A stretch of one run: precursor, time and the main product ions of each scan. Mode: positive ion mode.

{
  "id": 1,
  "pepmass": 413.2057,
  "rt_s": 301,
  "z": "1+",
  "mass_to_charge": [324.998,303.045,285.259,245.137,235.087,197.998,197.104,192.060,190.053,179.032,165.001,159.115,153.088,149.059,146.061,146.035,145.027,137.058,135.080,132.090,131.049,126.096,124.992,121.065,109.101,109.065,109.027,105.067],
  "y": [0.23,0.35,0.27,0.45,0.27,0.28,0.46,0.22,0.32,0.34,0.41,0.34,0.37,0.36,0.44,0.24,0.30,0.45,0.25,0.21,0.39,0.50,0.26,1.00,0.36,0.27,0.44,0.20]
}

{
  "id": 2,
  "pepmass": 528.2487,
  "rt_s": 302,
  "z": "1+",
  "mass_to_charge": [528.248,389.259,389.102,341.174,336.098,335.091,314.038,279.115,271.133,253.157,238.107,210.081,209.085,200.095,200.071,185.039,157.100,152.041,149.059,147.081,138.053,136.061,131.085,126.088,125.096,109.065,107.046,105.071],
  "y": [1.00,0.07,0.17,0.15,0.08,0.25,0.08,0.07,0.17,0.13,0.12,0.14,0.16,0.10,0.07,0.06,0.15,0.14,0.15,0.07,0.12,0.18,0.13,0.14,0.18,0.11,0.11,0.26]
}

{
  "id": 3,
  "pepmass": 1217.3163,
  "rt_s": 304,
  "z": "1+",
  "mass_to_charge": [589.272,495.137,429.126,341.102,303.049,238.066,235.059,224.102,197.081,193.051,177.053,175.117,175.039,173.046,155.106],
  "y": [0.02,0.02,0.04,0.03,0.58,0.03,1.00,0.05,0.03,0.02,0.15,0.04,0.47,0.02,0.03]
}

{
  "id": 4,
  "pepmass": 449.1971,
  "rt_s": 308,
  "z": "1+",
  "mass_to_charge": [431.166,391.204,309.154,296.080,294.108,293.137,287.058,286.142,277.097,250.091,247.071,245.157,205.100,205.050,202.086,195.114,187.114,165.090,165.068,153.021,124.077,123.078,122.094,122.071,120.079,116.071,109.062,107.085],
  "y": [0.18,0.25,0.21,0.10,0.29,0.10,0.30,0.20,0.37,0.43,0.23,0.17,0.23,0.25,0.28,0.31,0.11,0.10,0.10,0.16,0.14,0.27,0.17,1.00,0.72,0.41,0.59,0.92]
}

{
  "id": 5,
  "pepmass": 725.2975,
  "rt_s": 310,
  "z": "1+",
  "mass_to_charge": [725.296,575.672,563.231,515.205,443.201,414.203,399.191,395.179,391.110,383.178,363.060,319.147,307.145,271.115,258.026,255.136,239.100,213.069,191.035,189.057,185.044,177.053,175.039,169.094,159.069,150.100,149.097,103.038],
  "y": [1.00,0.05,0.15,0.23,0.05,0.05,0.08,0.05,0.10,0.32,0.06,0.22,0.09,0.16,0.11,0.27,0.16,0.31,0.24,0.18,0.15,0.07,0.16,0.14,0.26,0.44,0.09,0.25]
}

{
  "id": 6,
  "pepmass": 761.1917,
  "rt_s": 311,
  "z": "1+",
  "mass_to_charge": [743.427,731.299,451.258,429.224,355.152,309.143,303.050,279.086,201.035,195.077,175.039,166.082,153.054,147.082,137.021,135.043,109.027],
  "y": [0.08,0.06,0.06,0.09,0.05,0.07,1.00,0.08,0.08,0.05,0.15,0.03,0.29,0.04,0.08,0.68,0.35]
}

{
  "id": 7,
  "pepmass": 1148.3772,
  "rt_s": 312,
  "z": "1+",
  "mass_to_charge": [980.675,874.838,597.130,374.030,369.113,225.075,224.115,207.115,207.065,201.055,193.049,189.054,179.069,175.040,147.043,145.047,131.031,123.044,103.038],
  "y": [0.04,0.04,0.04,0.03,0.07,1.00,0.03,0.02,0.92,0.07,0.15,0.23,0.11,0.09,0.07,0.02,0.02,0.08,0.10]
}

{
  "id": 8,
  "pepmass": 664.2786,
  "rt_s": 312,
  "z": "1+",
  "mass_to_charge": [620.379,468.173,377.185,331.172,324.095,313.160,248.110,229.140,169.121,157.130,153.058,151.111,140.065,133.100,129.052,127.037,123.116,112.049,111.078,107.085],
  "y": [0.03,0.02,0.06,0.07,0.04,0.16,0.07,0.06,0.59,0.04,0.04,0.27,0.10,0.04,0.09,0.06,1.00,0.03,0.04,0.06]
}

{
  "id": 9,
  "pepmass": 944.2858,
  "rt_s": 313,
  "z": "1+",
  "mass_to_charge": [944.279,889.235,777.429,584.189,483.053,425.150,394.193,339.126,257.138,195.051,175.039],
  "y": [1.00,0.08,0.12,0.21,0.09,0.13,0.19,0.13,0.16,0.13,0.19]
}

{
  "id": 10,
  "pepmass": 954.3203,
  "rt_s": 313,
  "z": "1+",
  "mass_to_charge": [728.413,639.345,414.097,321.075,307.097,273.078,237.004,231.067,225.075,207.064,203.051,193.049,189.053,184.100,179.066,175.039,161.059,147.043,123.044,119.050,103.038],
  "y": [0.10,0.11,0.05,0.15,0.13,0.04,0.16,0.08,0.60,1.00,0.11,0.38,0.22,0.05,0.09,0.24,0.06,0.41,0.17,0.15,0.12]
}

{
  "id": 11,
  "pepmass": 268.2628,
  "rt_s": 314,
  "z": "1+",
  "mass_to_charge": [239.078,163.075,150.095,136.061,130.075,119.034,117.048,111.081,105.067,105.055,104.105],
  "y": [0.12,0.03,0.14,1.00,0.15,0.20,0.25,0.23,0.15,0.07,0.25]
}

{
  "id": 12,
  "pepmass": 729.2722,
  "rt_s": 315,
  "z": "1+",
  "mass_to_charge": [694.417,519.216,471.778,415.109,351.120,339.122,323.125,320.105,319.096,309.112,307.097,283.062,264.072,251.107,201.092,199.080,194.116,193.086,193.048,187.077,175.076,169.062,167.069,163.073,153.053,137.022,132.101,103.054],
  "y": [0.12,0.10,0.29,0.11,0.10,0.53,0.13,0.09,0.16,0.12,0.23,0.19,0.15,0.25,0.11,0.12,0.26,0.26,0.14,0.15,0.17,0.14,1.00,0.20,0.27,0.35,0.17,0.14]
}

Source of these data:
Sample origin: Oldenlandia diffusa
Acquired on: 6545 Q-TOF LC/MS
Preparation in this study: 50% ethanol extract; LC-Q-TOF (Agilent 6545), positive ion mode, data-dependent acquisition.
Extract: 50% ethanol
Material: herbal medicine (traditional Chinese medicine) extract
Dataset: TCM BHSSC 50% EtOH extract Positive ion data
